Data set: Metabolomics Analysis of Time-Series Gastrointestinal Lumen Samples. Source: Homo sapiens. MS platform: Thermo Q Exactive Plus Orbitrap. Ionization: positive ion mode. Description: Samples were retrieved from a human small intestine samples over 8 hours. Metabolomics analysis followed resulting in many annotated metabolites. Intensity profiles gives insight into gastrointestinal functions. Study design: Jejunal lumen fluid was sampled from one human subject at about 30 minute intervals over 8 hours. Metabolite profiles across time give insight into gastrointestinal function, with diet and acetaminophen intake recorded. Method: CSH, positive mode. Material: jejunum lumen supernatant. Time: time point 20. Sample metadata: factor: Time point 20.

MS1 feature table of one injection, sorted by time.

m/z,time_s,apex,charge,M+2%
323.2709,44,2.6e5,-,-
306.2439,44,9.9e4,-,-
159.0271,44,9.5e4,-,-
307.1894,44,9.3e4,-,-
444.3338,44,1.7e5,-,-
217.1629,44,1.2e5,-,-
437.1953,45,2.9e5,1,-
149.0604,45,2.9e5,-,-
337.1060,45,2.2e5,-,-
269.1735,45,3.4e5,-,-
360.1819,45,3.3e5,-,-
227.2014,45,1.6e5,-,-
302.2339,45,1.5e5,-,-
307.2281,45,1.1e5,-,-
381.2649,45,1.1e5,-,-
282.2441,45,1.0e5,-,-
376.3073,46,5.6e5,-,-
518.3259,46,5.3e5,-,-
468.3105,46,5.1e5,-,-
191.1801,46,4.7e5,-,-
298.2753,46,4.4e5,-,-
272.2593,46,3.4e5,-,-
316.2859,46,3.0e5,-,-
237.1861,46,2.9e5,-,-
357.1485,46,2.8e5,-,-
337.2371,46,2.2e5,-,-
198.1775,46,2.1e5,-,-
135.1173,46,2.0e5,-,-
394.2968,46,2.0e5,-,-
320.2586,46,1.5e5,-,-
341.2342,46,1.5e5,-,-
374.2917,46,1.3e5,-,-
276.2002,46,1.1e5,-,-
219.1751,46,9.7e4,-,-
214.0318,46,4.6e5,-,-
280.2647,46,2.5e5,-,-
302.1414,46,1.6e5,-,-
302.3068,46,1.3e5,-,-
343.3331,46,1.3e5,-,-
135.1021,47,4.9e5,-,-
